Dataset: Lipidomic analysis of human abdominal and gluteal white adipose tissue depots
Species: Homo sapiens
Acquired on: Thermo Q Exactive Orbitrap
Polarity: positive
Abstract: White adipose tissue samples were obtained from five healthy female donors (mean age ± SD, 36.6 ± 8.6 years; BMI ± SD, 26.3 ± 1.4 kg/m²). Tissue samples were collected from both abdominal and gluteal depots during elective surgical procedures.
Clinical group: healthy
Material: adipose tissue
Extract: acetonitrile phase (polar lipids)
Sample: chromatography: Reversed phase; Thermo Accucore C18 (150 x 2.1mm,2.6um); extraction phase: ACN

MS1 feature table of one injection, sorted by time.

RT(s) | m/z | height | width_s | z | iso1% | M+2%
1989 | 761.6800 | 2.4e4 | 30 | - | - | -
1989 | 623.3980 | 2.2e4 | 16 | - | - | -
1989 | 680.7482 | 2.1e4 | 30 | - | - | -
1989 | 300.8355 | 1.8e4 | 44 | - | - | -
1992 | 532.8622 | 5.1e4 | 77 | - | - | -
1992 | 608.5553 | 2.7e4 | 57 | - | - | -
1992 | 770.4858 | 2.3e4 | 19 | - | - | -
1994 | 381.8993 | 4.6e4 | 55 | - | - | -
1994 | 303.9031 | 1.9e4 | 14 | - | - | -
1994 | 260.0022 | 1.8e4 | 30 | - | - | -
1997 | 430.7941 | 9.7e4 | 68 | - | - | -
1997 | 326.9860 | 5.6e4 | 63 | - | - | -
1997 | 300.0251 | 4.8e4 | 55 | - | - | -
1997 | 307.9549 | 4.7e4 | 66 | - | - | -
1997 | 284.9390 | 4.1e4 | 66 | - | - | -
1997 | 358.8830 | 3.2e4 | 63 | - | - | -
1997 | 628.7404 | 3.1e4 | 63 | - | - | -
1997 | 341.8623 | 2.7e4 | 106 | - | - | -
1997 | 674.7917 | 2.7e4 | 87 | - | - | -
1997 | 612.7603 | 2.5e4 | 55 | - | - | -
1997 | 373.9692 | 2.4e4 | 25 | - | - | -
1997 | 458.8611 | 2.2e4 | 38 | - | - | -
1997 | 696.7278 | 1.9e4 | 55 | - | - | -
1997 | 332.9416 | 1.7e4 | 14 | - | - | -
2000 | 334.9158 | 1.1e5 | 82 | 1 | 20 | -
2000 | 376.8213 | 3.1e4 | 63 | - | - | -
2000 | 530.8888 | 2.4e4 | 27 | - | - | -
2000 | 436.8806 | 2.3e4 | 30 | - | - | -
2000 | 436.9297 | 2.1e4 | 66 | - | - | -
2002 | 637.7387 | 3.7e4 | 74 | 3 | 63 | -
2002 | 266.9282 | 3.4e4 | 82 | - | - | -
2002 | 417.8480 | 3.0e4 | 44 | - | - | -
2002 | 316.9294 | 2.7e4 | 74 | - | - | -
2002 | 659.7519 | 2.7e4 | 77 | - | - | -
2002 | 594.8334 | 2.3e4 | 44 | - | - | -
2002 | 338.9248 | 1.9e4 | 25 | - | - | -
2005 | 313.9114 | 4.6e4 | 47 | - | - | -
2005 | 357.9559 | 3.2e4 | 98 | - | - | -
2005 | 280.9940 | 2.8e4 | 57 | - | - | -
2005 | 315.9088 | 2.8e4 | 57 | - | - | -
2005 | 600.8501 | 2.7e4 | 57 | - | - | -
2005 | 351.9871 | 2.1e4 | 30 | - | - | -
2005 | 354.9376 | 2.0e4 | 49 | - | - | -
2008 | 403.8330 | 5.4e4 | 71 | - | - | -
2008 | 600.7884 | 2.7e4 | 22 | - | - | -
2008 | 599.3813 | 2.4e4 | 27 | - | - | -
2008 | 340.8734 | 2.1e4 | 27 | - | - | -
2008 | 314.2333 | 2.1e4 | 44 | - | - | -
2011 | 348.9332 | 3.5e4 | 74 | - | - | -
2011 | 376.8721 | 3.2e4 | 52 | - | - | -
2011 | 279.0332 | 2.5e4 | 63 | - | - | -
2011 | 440.8110 | 2.3e4 | 55 | - | - | -
2011 | 484.8955 | 2.3e4 | 30 | - | - | -
2011 | 437.9135 | 2.2e4 | 36 | - | - | -
2011 | 335.0333 | 1.8e4 | 30 | - | - | -
2013 | 367.9647 | 4.3e4 | 57 | - | - | -
2013 | 292.9430 | 4.0e4 | 74 | - | - | -
2013 | 610.8107 | 3.1e4 | 82 | - | - | -
2013 | 414.8971 | 2.6e4 | 30 | - | - | -
2013 | 370.9157 | 2.4e4 | 68 | - | - | -
2013 | 379.9378 | 2.2e4 | 49 | - | - | -
2013 | 329.2329 | 1.8e4 | 22 | - | - | -
2016 | 464.8747 | 7.3e4 | 68 | - | - | -
2016 | 593.5458 | 2.6e4 | 36 | - | - | -
2016 | 275.2783 | 2.2e4 | 38 | - | - | -
2016 | 416.3020 | 1.9e4 | 11 | - | - | -
2016 | 290.2699 | 1.9e4 | 22 | - | - | -
2019 | 456.9444 | 3.3e4 | 71 | - | - | -
2019 | 264.9674 | 2.2e4 | 74 | - | - | -
2019 | 616.7670 | 2.2e4 | 30 | - | - | -
2019 | 298.2022 | 1.8e4 | 44 | - | - | -
2019 | 520.5104 | 1.7e4 | 25 | - | - | -
2022 | 549.3816 | 2.0e4 | 16 | - | - | -
2022 | 752.7419 | 2.0e4 | 44 | - | - | -
2022 | 312.2260 | 1.8e4 | 38 | - | - | -
2024 | 652.2476 | 2.7e4 | 22 | - | - | -
2024 | 546.8661 | 2.5e4 | 55 | - | - | -
2024 | 684.7538 | 2.4e4 | 47 | - | - | -
2024 | 318.1919 | 2.2e4 | 30 | - | - | -
2024 | 670.5636 | 2.1e4 | 22 | - | - | -
2027 | 486.8088 | 3.5e4 | 82 | - | - | -
2027 | 459.8479 | 2.7e4 | 52 | - | - | -
2027 | 354.8859 | 2.4e4 | 65 | - | - | -
2027 | 717.4532 | 2.3e4 | 16 | - | - | -
2027 | 292.9865 | 2.0e4 | 60 | - | - | -
2027 | 344.2077 | 1.9e4 | 19 | - | - | -
2027 | 288.8617 | 1.8e4 | 17 | - | - | -
2030 | 430.8748 | 2.9e4 | 87 | - | - | -
2030 | 432.2392 | 1.8e4 | 25 | - | - | -
2033 | 527.8346 | 2.6e4 | 49 | - | - | -
2033 | 325.9176 | 2.6e4 | 60 | - | - | -
2033 | 500.3964 | 2.3e4 | 112 | - | - | -
2033 | 600.8836 | 2.2e4 | 25 | - | - | -
2035 | 746.7845 | 2.0e4 | 22 | - | - | -
2035 | 531.4103 | 1.8e4 | 22 | - | - | -
2035 | 540.9097 | 1.7e4 | 30 | - | - | -
2038 | 623.0627 | 2.5e4 | 30 | - | - | -
2038 | 496.8239 | 2.4e4 | 84 | - | - | -
2038 | 542.8238 | 2.3e4 | 71 | - | - | -
2038 | 284.1697 | 2.1e4 | 46 | - | - | -
2038 | 359.9534 | 1.8e4 | 30 | - | - | -
2038 | 259.1184 | 1.6e4 | 22 | - | - | -
2041 | 347.8997 | 2.9e4 | 95 | - | - | -
2041 | 599.3818 | 2.4e4 | 25 | - | - | -
2041 | 639.7747 | 1.9e4 | 30 | - | - | -
2041 | 822.7582 | 1.8e4 | 25 | - | - | -
2041 | 300.2625 | 1.8e4 | 22 | - | - | -
2041 | 552.3961 | 1.8e4 | 19 | - | - | -
2044 | 593.3788 | 2.1e4 | 30 | - | - | -
2046 | 314.1968 | 2.5e4 | 25 | - | - | -
2046 | 637.4047 | 2.3e4 | 33 | - | - | -
2046 | 360.2755 | 2.1e4 | 49 | - | - | -
2046 | 391.9200 | 2.1e4 | 33 | - | - | -
2046 | 666.9221 | 2.1e4 | 27 | - | - | -
2046 | 319.2250 | 1.9e4 | 25 | - | - | -
2046 | 329.2330 | 1.8e4 | 25 | - | - | -
2049 | 270.2436 | 1.9e4 | 14 | - | - | -
2052 | 286.2020 | 2.2e4 | 52 | - | - | -
2052 | 329.2807 | 1.8e4 | 25 | - | - | -
2052 | 372.3111 | 1.8e4 | 27 | - | - | -
2054 | 630.4017 | 2.9e4 | 27 | - | - | -
2054 | 448.3649 | 2.0e4 | 52 | - | - | -
2054 | 388.2701 | 1.8e4 | 24 | - | - | -
2057 | 615.7260 | 2.6e4 | 41 | - | - | -
2057 | 279.1962 | 2.0e4 | 57 | - | - | -
2060 | 504.8191 | 2.1e4 | 49 | - | - | -
2063 | 508.7987 | 2.1e4 | 43 | - | - | -
2063 | 571.7864 | 2.0e4 | 24 | - | - | -
2063 | 618.7721 | 1.9e4 | 16 | - | - | -
2063 | 340.2604 | 1.8e4 | 24 | - | - | -
2065 | 317.9064 | 1.6e4 | 13 | - | - | -
2068 | 284.1872 | 1.8e4 | 24 | - | - | -
2076 | 633.8175 | 2.0e4 | 68 | - | - | -
2076 | 342.8607 | 2.0e4 | 57 | - | - | -
2079 | 368.2652 | 1.9e4 | 19 | - | - | -
2079 | 478.8366 | 1.5e4 | 24 | - | - | -
2081 | 503.3788 | 1.8e4 | 27 | - | - | -
